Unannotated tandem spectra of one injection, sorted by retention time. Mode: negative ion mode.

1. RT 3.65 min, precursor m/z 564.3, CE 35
279.3; 38
504.5; 1000

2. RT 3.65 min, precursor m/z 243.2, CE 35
72.9; 32
124.2; 47
131.0; 56
168.3; 36
171.0; 74
173.1; 39
174.9; 372
181.1; 848
182.2; 90
183.2; 34
189.0; 38
197.2; 1000
198.2; 165
199.2; 105
215.2; 41
225.0; 722

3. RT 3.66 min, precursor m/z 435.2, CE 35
153.0; 135
154.1; 39
155.0; 31
177.1; 206
196.0; 97
211.0; 1000
212.0; 32
348.2; 38
363.3; 46
367.3; 36
375.1; 32
404.2; 82
405.1; 86
417.8; 30

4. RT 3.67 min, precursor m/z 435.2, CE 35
152.9; 64
176.9; 209
179.2; 31
196.1; 37
211.1; 1000
367.5; 55
375.3; 82
391.4; 65
404.2; 36
406.4; 45

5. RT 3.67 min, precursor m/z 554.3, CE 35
504.4; 1000

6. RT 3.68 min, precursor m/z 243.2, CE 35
155.1; 42
171.1; 249
175.1; 170
181.1; 297
182.3; 88
196.3; 42
197.2; 1000
198.3; 223
199.0; 100
211.2; 45
215.2; 68
222.9; 176
225.1; 254
226.2; 84

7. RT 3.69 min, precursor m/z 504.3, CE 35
279.3; 1000
280.2; 73

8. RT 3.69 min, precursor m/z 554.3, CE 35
504.4; 1000

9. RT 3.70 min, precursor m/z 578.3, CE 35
528.5; 1000

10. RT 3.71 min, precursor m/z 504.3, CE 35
279.3; 1000
280.3; 75

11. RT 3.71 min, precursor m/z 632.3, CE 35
242.3; 52
259.5; 39
279.4; 47
284.8; 68
299.4; 67
303.5; 65
332.5; 39
350.4; 36
371.3; 34
409.4; 42
442.2; 39
492.9; 100
496.3; 260
504.6; 140
528.5; 1000
533.6; 111
554.7; 40
558.2; 38
563.9; 171
564.6; 297
572.4; 806
584.2; 68
585.3; 46
586.3; 32
587.8; 180
589.5; 55
600.5; 55
614.8; 51

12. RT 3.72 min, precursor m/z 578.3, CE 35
528.5; 1000

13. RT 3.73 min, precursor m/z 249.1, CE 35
112.9; 42
205.1; 1000
206.1; 155

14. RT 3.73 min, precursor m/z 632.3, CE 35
283.6; 40
407.4; 85
445.7; 31
469.5; 31
496.4; 99
504.6; 154
505.3; 38
528.4; 1000
529.6; 45
537.9; 34
563.9; 192
564.5; 600
571.3; 75
572.3; 871
595.5; 62
613.8; 76

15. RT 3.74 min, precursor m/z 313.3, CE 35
100.9; 37
125.6; 133
139.0; 113
145.0; 68
151.9; 64
157.2; 85
158.9; 34
171.3; 45
181.0; 83
183.2; 152
184.1; 81
185.2; 110
189.0; 84
192.4; 86
199.1; 73
201.2; 44
202.2; 98
209.1; 88
211.1; 47
215.0; 37
223.2; 43
229.3; 57
241.3; 656
245.2; 53
251.3; 615
252.3; 282
253.2; 201
267.2; 381
268.5; 96
269.4; 1000
270.4; 393
284.2; 39
285.4; 176
293.2; 70
294.3; 441
295.3; 722

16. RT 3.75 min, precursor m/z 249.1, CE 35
113.0; 41
205.2; 1000
206.2; 103
230.9; 60

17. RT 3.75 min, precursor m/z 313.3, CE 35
155.1; 50
182.9; 56
185.0; 88
187.0; 35
188.7; 32
213.2; 82
227.2; 58
241.3; 379
244.3; 103
245.3; 68
249.1; 48
251.1; 424
252.4; 120
253.3; 33
257.4; 64
266.2; 49
267.3; 281
268.5; 166
269.4; 730
270.2; 204
272.4; 30
282.3; 64
283.3; 131
284.2; 48
295.1; 1000
296.6; 49

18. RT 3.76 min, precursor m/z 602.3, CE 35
466.4; 111
552.4; 1000

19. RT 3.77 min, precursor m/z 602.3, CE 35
466.4; 69
552.4; 1000

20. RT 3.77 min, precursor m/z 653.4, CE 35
205.1; 40
231.1; 96
233.3; 30
257.2; 1000
258.3; 113
275.3; 31
277.2; 773
278.3; 95
301.4; 40
345.3; 204
346.4; 49
347.3; 33
375.4; 328
376.4; 41
394.3; 87
395.5; 148
435.3; 55
592.6; 64
597.5; 69
607.7; 98

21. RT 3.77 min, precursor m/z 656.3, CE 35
205.2; 100
257.1; 67
258.2; 108
259.2; 54
269.3; 49
277.2; 380
278.3; 144
279.4; 65
283.1; 34
327.3; 57
346.1; 40
347.4; 509
348.4; 75
375.4; 116
376.4; 52
395.4; 247
396.3; 80
437.3; 1000
438.4; 286
449.5; 243
451.4; 54
528.7; 46
552.4; 730
553.4; 50
581.3; 46
588.4; 103
595.5; 63
596.3; 234
599.7; 31
608.9; 41

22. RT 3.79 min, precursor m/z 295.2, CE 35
112.9; 37
140.9; 32
191.4; 37
223.3; 32
235.2; 73
237.1; 49
238.1; 60
248.5; 59
251.3; 1000
252.4; 137
264.5; 39
277.4; 153
278.6; 49

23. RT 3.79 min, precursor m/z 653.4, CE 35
205.1; 60
229.2; 59
231.2; 114
233.2; 88
257.1; 1000
258.3; 213
259.2; 48
275.2; 45
277.2; 868
278.2; 129
301.3; 31
345.3; 235
347.4; 41
375.3; 433
376.3; 58
395.3; 146
435.5; 33
597.6; 158
598.4; 34
607.7; 53

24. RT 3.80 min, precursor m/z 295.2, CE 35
137.8; 118
140.8; 59
182.0; 100
195.1; 52
207.6; 165
220.0; 44
227.2; 43
250.4; 42
251.3; 1000
252.2; 142
265.6; 34
266.4; 61
267.2; 78
277.3; 195

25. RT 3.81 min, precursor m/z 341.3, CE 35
155.1; 59
157.1; 53
163.2; 46
169.4; 30
183.0; 83
184.1; 71
193.2; 38
195.2; 51
213.1; 39
224.3; 38
237.2; 33
241.2; 48
266.7; 40
268.1; 71
269.3; 104
277.4; 46
279.4; 1000
280.3; 148
282.5; 110
283.5; 50
294.4; 45
295.4; 398
296.4; 281
297.4; 916
298.6; 115
308.8; 148
310.3; 62
322.2; 103
323.4; 520

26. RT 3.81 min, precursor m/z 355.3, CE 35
143.1; 96
169.2; 31
212.8; 42
217.8; 91
225.2; 31
227.5; 159
229.1; 31
238.4; 79
239.3; 40
243.2; 54
247.1; 83
269.3; 46
281.8; 70
282.5; 62
283.4; 123
285.5; 99
293.3; 424
294.4; 166
297.3; 49
298.3; 40
308.3; 42
309.5; 143
310.3; 278
311.4; 1000
312.4; 105
327.3; 75
335.4; 183
336.2; 117
337.3; 875
338.8; 107

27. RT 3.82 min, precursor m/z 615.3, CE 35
283.4; 54
480.4; 1000
554.5; 48

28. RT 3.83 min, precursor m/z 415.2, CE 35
136.9; 122
153.1; 110
279.3; 1000
280.4; 94
345.4; 39

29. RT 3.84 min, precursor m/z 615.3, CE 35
283.3; 50
480.4; 1000
554.5; 32

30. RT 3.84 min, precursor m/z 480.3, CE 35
255.2; 70
280.3; 37
282.4; 38
283.4; 1000
284.3; 58

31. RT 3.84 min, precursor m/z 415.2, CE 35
153.0; 109
279.3; 1000
280.3; 89

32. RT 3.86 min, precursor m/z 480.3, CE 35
255.2; 447
283.3; 1000
284.3; 74

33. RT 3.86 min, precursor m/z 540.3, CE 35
255.3; 37
480.4; 1000

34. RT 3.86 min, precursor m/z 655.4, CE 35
205.3; 158
257.2; 45
277.2; 323
278.2; 56
347.3; 558
348.2; 41
375.3; 83
376.4; 33
395.3; 155
396.4; 80
437.4; 1000
438.4; 203
449.3; 214
450.2; 33
594.5; 62
608.9; 33

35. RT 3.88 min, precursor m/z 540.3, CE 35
255.3; 38
480.4; 1000

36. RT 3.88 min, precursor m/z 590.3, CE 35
305.3; 42
529.7; 200
530.4; 1000

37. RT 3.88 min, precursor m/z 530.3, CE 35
304.7; 33
305.4; 187
480.4; 1000

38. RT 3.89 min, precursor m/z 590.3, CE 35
305.4; 43
530.4; 1000

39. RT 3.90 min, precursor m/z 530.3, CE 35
305.2; 101
480.4; 1000

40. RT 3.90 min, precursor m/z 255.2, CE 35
102.9; 73
125.1; 86
139.0; 211
154.4; 112
157.2; 83
187.1; 281
188.4; 93
195.4; 243
196.2; 86
198.0; 137
207.0; 77
209.2; 119
211.1; 481
213.0; 51
223.3; 145
226.4; 85
228.2; 107
235.0; 98
236.0; 165
237.1; 1000
238.3; 124

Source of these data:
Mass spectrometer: Thermo LTQ XL
Run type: pooled QC
This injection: material: Blood (plasma); chromatography: Reversed phase; Agilent Pursuit 5 C18 (150 x 2.1mm, 5um)
Dataset: Development of Novel Pancreatic Cancer Diagnostic Biomarkers via Lipidomic Profiling - Untargeted metabolomics in mice plasma
Repository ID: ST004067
